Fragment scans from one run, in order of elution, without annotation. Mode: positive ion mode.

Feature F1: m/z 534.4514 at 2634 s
447.498 (293)
474.527 (77)
476.502 (84)
488.511 (65)
489.493 (70)
498.668 (69)
502.441 (164)
516.531 (999)
517.546 (544)
518.470 (53)

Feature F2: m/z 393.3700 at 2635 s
239.181 (94)
249.253 (78)
253.284 (82)
267.270 (81)
281.255 (122)
295.275 (141)
309.293 (160)
337.353 (70)
357.420 (104)
375.411 (999)

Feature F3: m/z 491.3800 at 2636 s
123.087 (57)
431.505 (58)
433.452 (124)
435.528 (44)
446.495 (53)
459.458 (57)
472.794 (93)
473.524 (999)
474.418 (132)
482.750 (58)

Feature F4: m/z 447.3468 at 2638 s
99.128 (270)
141.099 (995)
149.066 (79)
167.034 (63)
289.113 (999)
307.191 (939)
429.381 (50)

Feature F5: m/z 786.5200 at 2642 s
184.021 (53)
599.624 (141)
600.678 (207)
601.590 (999)

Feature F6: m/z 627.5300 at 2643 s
203.229 (43)
269.283 (50)
270.262 (78)
271.238 (42)
314.352 (616)
339.321 (479)
340.343 (999)
341.327 (771)
609.584 (100)

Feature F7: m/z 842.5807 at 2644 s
184.094 (137)
506.565 (78)
524.615 (186)
622.546 (300)
625.677 (97)
657.729 (126)
662.632 (298)
783.764 (59)
806.843 (107)
824.751 (999)

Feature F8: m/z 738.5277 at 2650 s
184.072 (312)
264.124 (245)
301.345 (256)
320.395 (292)
456.355 (278)
476.421 (286)
597.558 (968)
602.740 (999)
720.596 (834)
721.730 (308)

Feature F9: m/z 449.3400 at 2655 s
151.152 (147)
289.183 (409)
290.229 (999)
291.322 (703)
307.293 (197)
308.307 (623)
309.301 (991)
351.286 (143)
391.480 (327)
393.659 (181)

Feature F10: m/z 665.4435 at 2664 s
359.261 (83)
550.626 (92)
553.615 (128)
605.552 (117)
607.526 (999)
608.737 (280)
609.630 (791)
646.749 (206)
647.585 (635)
648.518 (232)

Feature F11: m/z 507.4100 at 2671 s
225.086 (40)
329.406 (89)
447.507 (64)
451.302 (67)
462.545 (53)
471.528 (132)
475.574 (43)
489.519 (999)
490.460 (90)

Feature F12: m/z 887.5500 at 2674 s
625.626 (246)
626.638 (293)
627.645 (999)
701.634 (41)
702.724 (133)
869.692 (122)

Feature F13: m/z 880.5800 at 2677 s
184.176 (139)
624.653 (137)
625.695 (145)
649.801 (117)
695.655 (246)
708.559 (190)
820.785 (140)
822.014 (190)
822.792 (241)
862.835 (999)

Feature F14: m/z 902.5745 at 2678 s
199.041 (95)
625.591 (163)
714.673 (108)
717.754 (219)
771.695 (180)
789.813 (195)
844.753 (256)
857.781 (127)
884.891 (946)
885.693 (999)

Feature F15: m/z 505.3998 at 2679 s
179.229 (324)
225.125 (685)
231.086 (489)
319.354 (938)
321.299 (577)
347.200 (309)
447.428 (904)
449.327 (669)
464.453 (334)
488.541 (999)

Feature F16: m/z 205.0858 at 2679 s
131.011 (426)
141.971 (422)
163.967 (999)
190.818 (559)

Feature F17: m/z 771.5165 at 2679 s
184.073 (999)
185.077 (120)
195.003 (98)
269.226 (112)
287.237 (136)
313.274 (338)
343.263 (124)
496.341 (55)
576.505 (105)
599.504 (108)

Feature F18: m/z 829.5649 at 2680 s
184.082 (999)
185.021 (120)
599.542 (42)
742.670 (41)
811.683 (214)

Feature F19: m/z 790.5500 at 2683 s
184.096 (274)
575.667 (75)
605.722 (999)
649.660 (664)
654.991 (40)
772.683 (368)
773.781 (111)

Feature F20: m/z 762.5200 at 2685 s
184.062 (92)
575.637 (142)
576.652 (177)
577.584 (999)
744.776 (41)

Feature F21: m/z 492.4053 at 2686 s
448.479 (999)
475.561 (139)

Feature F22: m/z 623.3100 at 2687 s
267.301 (329)
322.170 (226)
337.331 (245)
367.415 (76)
565.548 (42)
567.494 (145)
604.758 (53)
606.228 (999)

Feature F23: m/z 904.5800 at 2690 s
287.004 (275)
599.624 (143)
719.640 (104)
817.558 (485)
844.868 (244)
846.753 (381)
872.687 (141)
886.230 (223)
886.885 (999)
887.897 (507)

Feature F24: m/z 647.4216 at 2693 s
479.234 (60)
535.297 (536)
591.359 (999)
647.422 (879)

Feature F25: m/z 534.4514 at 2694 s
423.409 (40)
447.510 (214)
479.396 (999)
516.532 (446)
517.554 (118)

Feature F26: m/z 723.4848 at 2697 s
133.085 (55)
146.982 (92)
184.073 (999)
185.076 (96)
359.257 (70)
538.487 (57)
540.474 (669)
591.359 (247)
647.422 (769)
664.468 (204)

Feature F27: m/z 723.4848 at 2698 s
184.052 (78)
359.302 (75)
364.362 (167)
365.366 (90)
538.654 (120)
647.551 (999)
664.591 (622)
704.857 (100)
705.684 (241)
706.634 (147)

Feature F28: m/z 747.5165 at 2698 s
184.086 (502)
362.435 (684)
363.438 (386)
364.385 (608)
365.351 (305)
469.509 (436)
575.671 (868)
649.877 (259)
729.729 (999)
730.814 (250)

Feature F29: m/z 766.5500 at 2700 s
184.039 (605)
406.377 (111)
549.548 (246)
623.723 (225)
625.616 (732)
647.579 (123)
707.696 (169)
708.860 (151)
748.661 (434)
749.708 (999)

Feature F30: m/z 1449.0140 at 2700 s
626.662 (637)
678.941 (439)
699.668 (735)
701.671 (849)
772.774 (914)
801.394 (837)
1212.789 (511)
1250.174 (613)
1406.016 (999)
1432.228 (922)

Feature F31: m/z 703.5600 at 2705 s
184.135 (999)
185.113 (310)
186.105 (94)
685.706 (152)

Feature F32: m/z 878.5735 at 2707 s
184.117 (151)
494.397 (313)
625.718 (170)
706.677 (194)
707.538 (255)
791.622 (156)
819.999 (147)
820.799 (999)
860.979 (824)
861.855 (142)

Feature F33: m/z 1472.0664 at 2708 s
540.772 (172)
541.619 (177)
542.650 (97)
664.859 (224)
665.783 (128)
700.667 (363)
701.661 (559)
723.768 (663)
724.724 (999)
725.687 (579)

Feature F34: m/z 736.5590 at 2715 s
184.060 (999)
185.119 (331)
186.146 (137)
551.644 (158)
595.656 (419)
638.542 (148)
660.755 (183)
678.730 (421)
718.653 (256)
719.739 (221)

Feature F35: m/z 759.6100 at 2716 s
184.122 (999)
185.063 (241)
281.103 (186)
282.253 (116)
430.166 (183)
503.264 (256)
504.325 (249)
618.701 (319)
661.664 (130)
741.704 (197)

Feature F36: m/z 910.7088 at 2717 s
629.644 (150)
650.772 (53)
725.748 (999)
779.746 (121)
892.820 (163)
893.732 (78)

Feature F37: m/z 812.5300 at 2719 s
625.621 (118)
626.687 (172)
627.650 (999)

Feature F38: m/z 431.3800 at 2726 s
164.123 (174)
165.099 (999)
166.069 (912)
167.063 (588)
205.105 (155)
206.118 (235)
207.102 (184)
314.380 (177)
403.418 (556)
413.414 (875)

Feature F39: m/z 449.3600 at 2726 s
141.132 (793)
142.142 (719)
149.004 (252)
289.246 (345)
290.201 (834)
291.184 (999)
308.255 (596)
309.247 (719)
313.382 (246)
431.465 (708)

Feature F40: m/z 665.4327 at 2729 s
146.982 (158)
149.060 (126)
423.173 (115)
439.204 (172)
479.234 (532)
497.243 (431)
535.298 (802)
541.479 (277)
591.359 (867)
647.422 (999)

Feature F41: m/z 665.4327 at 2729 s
540.649 (53)
541.626 (59)
591.514 (103)
609.488 (396)
647.558 (999)
648.178 (57)

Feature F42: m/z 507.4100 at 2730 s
447.481 (73)
448.427 (62)
449.434 (52)
451.394 (109)
471.688 (108)
489.536 (999)
490.436 (57)

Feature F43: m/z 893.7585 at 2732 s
627.648 (114)
777.861 (42)
875.724 (999)
876.708 (209)

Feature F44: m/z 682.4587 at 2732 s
106.961 (61)
184.073 (999)
185.077 (413)
186.078 (393)
187.081 (125)
311.292 (79)
313.220 (48)
322.877 (55)
603.126 (60)
680.909 (53)

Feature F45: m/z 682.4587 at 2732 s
184.173 (374)
185.065 (239)
186.081 (262)
622.686 (192)
624.535 (298)
637.601 (181)
647.470 (151)
664.687 (727)
665.695 (999)
673.427 (136)

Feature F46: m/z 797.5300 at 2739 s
184.073 (999)
185.077 (136)
205.037 (137)
223.048 (123)
313.254 (117)
313.275 (133)
369.279 (191)
467.268 (78)
625.520 (93)
779.533 (313)

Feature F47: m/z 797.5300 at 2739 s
184.003 (58)
313.295 (53)
369.330 (104)
602.639 (118)
625.650 (999)
643.623 (46)
779.683 (571)

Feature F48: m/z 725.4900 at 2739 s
146.982 (284)
184.073 (612)
502.491 (40)
540.474 (209)
541.478 (884)
542.481 (999)
665.469 (212)
666.475 (355)

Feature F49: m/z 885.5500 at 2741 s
625.603 (357)
699.680 (82)
700.686 (999)
754.737 (67)
867.768 (129)

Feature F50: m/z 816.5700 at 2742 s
184.074 (999)
576.553 (145)
599.686 (289)
607.761 (270)
631.768 (382)
675.684 (118)
718.701 (98)
757.730 (217)
798.732 (971)
799.788 (387)

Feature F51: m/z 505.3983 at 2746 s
338.403 (56)
445.464 (90)
447.441 (77)
459.410 (51)
460.510 (65)
487.522 (999)
488.479 (82)
496.936 (51)

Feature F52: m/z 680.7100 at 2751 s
184.073 (999)
185.077 (275)
186.078 (137)

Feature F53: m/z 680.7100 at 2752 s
184.107 (999)
185.081 (362)
186.117 (151)
342.207 (56)
624.454 (54)
662.697 (94)
663.590 (79)

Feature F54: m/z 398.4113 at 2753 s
199.144 (60)
255.146 (203)
299.196 (550)
312.326 (42)
323.363 (64)
324.367 (55)
338.399 (185)
342.344 (42)
380.445 (999)
381.447 (417)

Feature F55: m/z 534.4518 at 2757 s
447.530 (298)
474.476 (122)
476.510 (168)
479.468 (137)
498.586 (75)
504.686 (90)
516.609 (999)
517.563 (396)
518.626 (56)
525.458 (60)

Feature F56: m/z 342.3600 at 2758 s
116.129 (428)
117.034 (393)
212.148 (247)
238.217 (230)
258.813 (519)
285.262 (260)
297.278 (465)
300.243 (373)
314.662 (257)
325.260 (999)

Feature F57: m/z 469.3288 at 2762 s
217.174 (145)
329.312 (935)
371.354 (124)
409.313 (336)
450.675 (284)
451.535 (999)
452.491 (426)

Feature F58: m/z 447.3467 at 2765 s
141.141 (682)
289.196 (999)
307.291 (242)

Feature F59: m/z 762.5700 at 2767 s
184.104 (447)
185.031 (70)
575.660 (108)
576.692 (201)
577.659 (999)
621.638 (538)
664.585 (100)
704.634 (274)
744.766 (187)

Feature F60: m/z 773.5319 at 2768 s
184.110 (655)
185.123 (109)
388.363 (235)
389.332 (172)
390.420 (295)
391.351 (275)
601.665 (999)
714.655 (134)
755.706 (815)
756.727 (181)

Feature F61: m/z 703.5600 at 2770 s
184.122 (999)
185.107 (223)
186.130 (109)
685.716 (125)

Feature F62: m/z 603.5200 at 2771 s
263.203 (520)
264.212 (688)
265.236 (812)
266.245 (999)
319.293 (734)
320.250 (952)
321.310 (738)
322.285 (322)
529.601 (433)
585.588 (741)

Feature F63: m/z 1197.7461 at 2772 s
499.495 (523)
571.423 (406)
587.456 (496)
805.028 (418)
849.912 (645)
890.965 (423)
963.993 (492)
1123.757 (514)
1138.928 (592)
1179.940 (999)

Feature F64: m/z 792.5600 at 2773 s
100.102 (42)
124.000 (47)
168.829 (41)
184.073 (999)
185.076 (80)
308.847 (41)
310.277 (74)
385.274 (239)
550.620 (46)
749.797 (43)

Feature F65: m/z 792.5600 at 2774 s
184.099 (78)
310.313 (135)
385.315 (999)
404.318 (70)
408.359 (166)
575.696 (80)
651.641 (251)
694.748 (64)
774.673 (408)

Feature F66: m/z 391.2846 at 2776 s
113.130 (359)
149.097 (999)
167.092 (170)
261.109 (183)
279.206 (931)
373.421 (52)

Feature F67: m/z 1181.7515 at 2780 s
530.467 (157)
531.609 (164)
548.774 (103)
549.710 (163)
550.768 (72)
712.742 (248)
872.984 (351)
873.906 (392)
874.800 (999)
1164.234 (71)

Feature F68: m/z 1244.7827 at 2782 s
427.790 (333)
594.445 (335)
624.499 (343)
830.881 (343)
922.240 (360)
952.888 (455)
953.849 (787)
1068.769 (391)
1104.615 (316)
1227.032 (999)

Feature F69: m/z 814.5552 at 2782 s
184.067 (256)
544.426 (999)
629.791 (250)
782.781 (171)
796.716 (207)

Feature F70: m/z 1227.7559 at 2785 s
409.430 (293)
503.477 (285)
521.683 (526)
522.461 (484)
823.905 (312)
845.746 (448)
846.829 (999)
1066.290 (305)
1135.292 (371)
1210.086 (706)

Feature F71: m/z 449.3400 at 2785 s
99.095 (248)
100.135 (95)
141.083 (679)
142.138 (364)
289.052 (236)
290.119 (909)
291.218 (999)
308.296 (222)
309.261 (396)
432.351 (244)

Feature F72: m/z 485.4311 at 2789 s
177.198 (74)
189.120 (48)
233.214 (58)
323.266 (70)
425.366 (220)
427.495 (132)
429.527 (47)
442.369 (68)
467.531 (999)
468.522 (287)

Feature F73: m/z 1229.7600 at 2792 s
521.814 (300)
618.470 (285)
811.714 (233)
946.170 (313)
1079.814 (284)
1126.039 (203)
1142.150 (282)
1207.917 (343)
1212.035 (999)
1212.964 (661)

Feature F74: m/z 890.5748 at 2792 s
548.725 (145)
601.764 (113)
609.635 (479)
624.667 (152)
650.630 (115)
705.701 (199)
830.657 (208)
831.698 (107)
872.724 (999)
873.886 (293)

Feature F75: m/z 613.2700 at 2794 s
239.279 (240)
327.388 (999)
340.153 (103)
595.737 (97)
596.373 (587)

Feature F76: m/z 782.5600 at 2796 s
184.032 (999)
185.019 (230)
186.051 (82)
641.610 (173)
764.694 (49)

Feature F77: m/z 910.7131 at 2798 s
283.091 (367)
343.338 (186)
479.394 (139)
650.665 (891)
651.717 (172)
669.644 (190)
725.754 (946)
778.788 (128)
779.749 (999)
892.747 (409)

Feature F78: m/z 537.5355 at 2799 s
281.173 (135)
282.183 (109)
477.483 (62)
479.449 (73)
504.289 (312)
505.351 (123)
519.514 (393)
520.312 (999)
521.264 (422)

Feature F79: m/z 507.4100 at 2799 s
109.101 (692)
134.920 (557)
176.019 (552)
218.977 (480)
219.809 (565)
489.471 (999)

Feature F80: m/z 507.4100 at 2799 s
322.294 (46)
425.719 (49)
448.506 (138)
451.505 (110)
462.503 (201)
471.743 (55)
489.551 (999)
490.595 (97)

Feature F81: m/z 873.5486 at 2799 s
184.073 (999)
185.076 (98)
249.064 (117)
264.269 (407)
265.271 (223)
269.227 (158)
287.236 (109)
327.289 (389)
343.263 (198)
855.559 (161)

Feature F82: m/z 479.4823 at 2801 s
109.138 (661)
111.106 (400)
125.119 (485)
137.127 (345)
139.152 (282)
151.144 (889)
165.162 (505)
179.215 (439)
193.247 (849)
461.522 (999)

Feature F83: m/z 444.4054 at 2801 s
115.106 (174)
326.332 (67)
363.358 (65)
384.383 (64)
409.438 (91)
416.656 (83)
426.417 (684)
427.519 (999)
429.253 (158)
436.377 (81)

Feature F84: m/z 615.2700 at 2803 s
239.269 (197)
327.333 (512)
328.329 (425)
329.313 (113)
339.988 (48)
341.985 (69)
502.514 (42)
598.243 (999)

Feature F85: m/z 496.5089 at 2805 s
104.107 (393)
109.101 (48)
184.073 (999)
478.325 (43)
496.507 (339)

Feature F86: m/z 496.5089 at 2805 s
184.084 (206)
283.316 (45)
438.481 (77)
451.470 (78)
461.526 (78)
478.484 (860)
479.497 (999)

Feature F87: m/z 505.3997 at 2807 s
165.096 (888)
203.238 (759)
225.103 (832)
263.307 (795)
393.477 (643)
450.283 (708)
461.186 (906)
464.503 (487)
469.771 (518)
496.914 (999)

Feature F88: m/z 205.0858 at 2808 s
149.134 (999)
182.869 (818)
205.086 (988)

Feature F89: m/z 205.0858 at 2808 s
145.160 (44)
149.048 (999)
149.830 (69)
164.115 (285)

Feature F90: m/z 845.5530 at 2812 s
165.066 (139)
184.073 (915)
207.998 (255)
252.268 (131)
263.043 (165)
264.269 (999)
265.272 (637)
505.232 (146)
521.510 (117)
606.553 (111)

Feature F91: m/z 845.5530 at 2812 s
264.318 (95)
503.558 (200)
505.389 (102)
520.649 (88)
521.633 (152)
585.658 (999)
606.655 (240)
660.677 (77)
728.662 (312)
827.675 (133)

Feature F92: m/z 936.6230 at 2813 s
552.558 (68)
599.742 (54)
694.697 (53)
751.706 (427)
765.568 (54)
804.830 (219)
805.777 (999)
878.799 (271)
918.801 (390)
919.933 (80)

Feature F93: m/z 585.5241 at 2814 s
109.101 (62)
119.086 (41)
296.332 (42)
361.157 (95)
417.219 (478)
473.281 (999)
529.344 (99)
566.586 (52)

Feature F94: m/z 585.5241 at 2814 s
269.234 (124)
473.372 (91)
529.405 (999)
530.428 (40)
567.588 (63)

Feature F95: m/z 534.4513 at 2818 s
447.371 (321)
475.534 (94)
476.502 (78)
479.321 (94)
492.444 (83)
498.535 (102)
499.450 (81)
516.604 (999)
517.471 (494)
525.727 (55)

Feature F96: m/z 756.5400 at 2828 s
184.097 (999)
185.099 (248)
186.109 (93)
460.498 (64)
697.627 (77)

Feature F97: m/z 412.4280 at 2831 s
167.088 (67)
301.237 (305)
313.371 (79)
338.402 (121)
342.423 (214)
367.301 (49)
369.809 (54)
376.685 (43)
377.458 (524)
394.451 (999)

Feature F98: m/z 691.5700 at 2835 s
184.110 (999)
185.077 (340)
186.110 (142)
673.705 (159)

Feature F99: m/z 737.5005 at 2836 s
184.073 (999)
185.077 (142)
596.475 (221)

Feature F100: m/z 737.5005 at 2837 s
184.048 (160)
595.811 (101)
596.597 (999)

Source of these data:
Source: Mus musculus; MERS coronavirus
MS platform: LTQ Orbitrap Velos
Study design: Lipidomics of lungs from hDPP4 transgenic mice infected with mouse-adapted icMERS-CoV at two doses, compared with mock-infected controls, sampled on days 2, 4 and 7. The study is part of a multi-omics compendium of host responses to viral infection.
This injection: material: lung; time: day 7; method: lipidomics LC-MS/MS positive mode, LTQ Orbitrap Velos, HSS T3; strain: C57BL/6J-hDPP4; dose: 5x10^6 pfu; treatment: icMERS-CoV MA1 infection, 5x10^6 pfu
Title: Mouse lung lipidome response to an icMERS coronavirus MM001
